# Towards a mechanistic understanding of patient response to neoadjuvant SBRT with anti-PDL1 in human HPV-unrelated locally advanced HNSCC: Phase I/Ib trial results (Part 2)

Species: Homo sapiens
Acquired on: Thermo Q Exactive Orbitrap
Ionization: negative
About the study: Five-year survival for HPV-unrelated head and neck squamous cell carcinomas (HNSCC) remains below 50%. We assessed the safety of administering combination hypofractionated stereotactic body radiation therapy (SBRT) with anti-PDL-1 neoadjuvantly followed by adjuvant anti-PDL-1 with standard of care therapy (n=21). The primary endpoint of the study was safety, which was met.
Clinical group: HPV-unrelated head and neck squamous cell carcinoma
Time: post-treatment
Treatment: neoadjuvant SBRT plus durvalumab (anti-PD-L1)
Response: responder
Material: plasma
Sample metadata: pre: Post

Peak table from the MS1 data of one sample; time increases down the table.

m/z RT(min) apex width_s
122.974 4.20 9.4e3 6
133.013 4.22 6.2e3 6
196.072 4.22 1.2e4 11
176.935 4.22 7.6e3 12
123.007 4.22 7.2e3 25
190.887 4.22 7.1e3 6
221.067 4.22 6.7e3 8
128.979 4.22 6.5e3 3
116.042 4.22 6.4e3 2
77.013 4.24 5.8e3 3
129.018 4.25 1.6e4 11
156.943 4.25 6.5e3 11
196.901 4.26 1.5e4 11
131.045 4.27 1.0e4 9
338.988 4.27 7.2e3 6
138.055 4.27 7.1e3 8
115.002 4.28 1.4e4 2
346.055 4.28 8.2e3 10
145.061 4.28 6.9e3 3
150.055 4.28 6.0e3 3
391.020 4.28 5.8e3 3
219.088 4.29 5.3e3 3
159.939 4.29 4.8e3 3
219.175 4.30 5.1e3 5
122.974 4.32 7.8e3 12
166.025 4.32 6.4e3 11
189.041 4.32 5.6e3 2
160.934 4.33 6.5e3 4
264.836 4.33 6.4e3 6
138.018 4.33 9.2e3 4
163.050 4.33 5.8e3 3
134.023 4.33 4.8e3 5
106.048 4.35 6.1e3 13
131.035 4.36 2.2e4 2
190.928 4.36 7.6e3 16
180.859 4.36 7.1e3 17
154.935 4.36 6.7e3 13
93.021 4.36 5.9e3 2
173.056 4.36 4.9e3 9
213.149 4.36 4.4e3 6
130.086 4.37 6.5e3 23
111.038 4.37 6.0e3 6
188.904 4.37 5.9e3 11
154.086 4.37 5.7e3 4
86.006 4.37 5.3e3 4
145.097 4.37 5.7e3 2
218.963 4.37 5.5e3 10
172.062 4.37 4.3e3 3
150.001 4.37 4.3e3 4
121.059 4.38 5.2e3 4
338.988 4.38 4.9e3 5
131.035 4.40 2.0e4 5
146.965 4.40 4.4e3 5
94.011 4.41 4.7e3 3
83.012 4.42 6.0e3 10
131.045 4.43 1.1e4 11
121.014 4.43 7.5e3 16
151.025 4.43 7.5e3 27
93.019 4.43 7.5e3 15
148.014 4.43 7.2e3 11
79.016 4.43 7.0e3 11
102.008 4.43 7.0e3 5
96.031 4.43 6.9e3 10
133.013 4.43 6.7e3 7
196.894 4.43 4.9e3 5
154.013 4.43 4.1e3 4
138.018 4.44 9.4e3 21
217.853 4.44 5.9e3 5
152.885 4.44 5.8e3 24
123.044 4.44 5.3e3 9
138.055 4.44 4.9e3 6
164.082 4.45 6.8e3 7
157.024 4.45 5.0e3 5
75.027 4.46 6.5e3 7
92.963 4.46 5.8e3 39
96.976 4.46 2.5e4 9
110.974 4.46 6.5e3 31
131.035 4.47 2.0e4 5
130.094 4.47 7.1e3 13
102.063 4.47 6.5e3 3
167.070 4.47 6.4e3 20
145.024 4.47 6.0e3 5
148.039 4.47 5.7e3 7
134.023 4.47 4.7e3 5
110.968 4.47 4.2e3 6
183.066 4.48 5.4e3 5
348.998 4.49 7.2e3 9
182.988 4.49 6.1e3 9
169.011 4.49 5.8e3 4
144.065 4.49 4.7e3 2
83.049 4.49 4.7e3 8
161.912 4.49 7.0e3 35
227.830 4.49 6.0e3 11
153.041 4.49 5.4e3 6
172.061 4.49 5.3e3 6
186.077 4.49 4.8e3 4
177.859 4.49 4.5e3 3
76.011 4.50 5.2e3 11
133.014 4.52 5.1e3 4
153.091 4.53 5.0e3 15
99.055 4.53 5.0e3 5
174.860 4.53 4.8e3 3
127.995 4.53 4.4e3 10
131.035 4.54 1.7e4 5
168.077 4.54 6.1e3 14
148.039 4.54 4.5e3 4
172.105 4.55 5.8e3 4
152.082 4.55 5.3e3 3
391.020 4.56 6.0e3 5
157.011 4.56 6.0e3 4
164.010 4.56 6.0e3 5
142.995 4.56 5.9e3 13
213.149 4.56 5.7e3 10
92.013 4.56 5.6e3 9
152.034 4.56 5.1e3 13
121.059 4.56 4.3e3 6
142.974 4.56 4.1e3 3
144.073 4.56 4.0e3 3
119.945 4.56 3.6e3 5
183.066 4.57 4.8e3 6
131.045 4.58 1.1e4 9
143.035 4.58 7.2e3 4
163.025 4.58 6.1e3 11
234.983 4.58 5.1e3 7
184.072 4.58 5.1e3 12
148.014 4.58 4.8e3 5
212.849 4.58 4.4e3 3
107.037 4.58 4.3e3 6
238.833 4.59 4.6e3 4
202.902 4.59 5.6e3 3
154.086 4.59 5.6e3 9
348.998 4.59 4.8e3 5
108.008 4.59 3.8e3 5
128.009 4.60 5.8e3 20
102.063 4.60 5.1e3 18
163.050 4.60 5.1e3 6
144.044 4.60 4.8e3 7
106.003 4.61 6.2e3 7
174.040 4.61 4.5e3 6
116.047 4.61 4.5e3 6
141.984 4.61 4.4e3 4
162.018 4.62 6.8e3 14
143.035 4.62 5.3e3 4
154.927 4.62 4.8e3 6
131.035 4.63 1.5e4 4
100.014 4.63 6.5e3 23
106.048 4.64 4.2e3 5
122.966 4.65 5.3e3 7
109.022 4.65 5.2e3 9
129.037 4.65 4.8e3 5
131.035 4.66 1.3e4 4
96.031 4.66 5.1e3 6
153.054 4.66 4.9e3 4
145.097 4.66 4.5e3 5
153.041 4.66 4.1e3 3
154.013 4.66 3.9e3 6
118.028 4.67 4.8e3 10
134.023 4.68 4.8e3 11
110.968 4.70 4.7e3 7
143.035 4.71 7.9e3 8
75.027 4.71 6.7e3 15
164.082 4.71 6.6e3 14
239.077 4.71 6.3e3 15
157.024 4.71 5.4e3 24
148.039 4.72 6.4e3 8
162.055 4.72 6.2e3 14
111.038 4.72 5.5e3 6
150.001 4.72 5.5e3 7
159.939 4.72 5.5e3 6
182.988 4.72 5.0e3 8
183.066 4.72 4.5e3 6
180.972 4.72 4.5e3 4
79.016 4.73 5.0e3 9
81.008 4.73 4.1e3 4
131.035 4.73 1.6e4 4
150.961 4.73 5.4e3 12
76.011 4.73 4.9e3 15
194.988 4.73 4.4e3 7
154.927 4.73 4.1e3 8
112.022 4.73 4.1e3 8
118.925 4.74 4.1e4 8
186.077 4.74 5.2e3 5
153.091 4.74 5.2e3 11
168.102 4.74 4.9e3 4
114.042 4.74 4.8e3 4
163.050 4.74 4.8e3 4
190.061 4.74 4.6e3 3
123.044 4.74 4.4e3 4
130.086 4.74 4.3e3 3
248.978 4.74 4.1e3 3
118.950 4.75 5.8e3 11
152.034 4.76 5.2e3 9
172.105 4.76 4.6e3 10
156.055 4.76 4.6e3 6
178.902 4.76 4.5e3 16
158.089 4.76 4.3e3 5
189.041 4.76 4.2e3 13
254.961 4.77 5.3e3 5
143.035 4.79 4.9e3 3
93.020 4.79 4.2e3 5
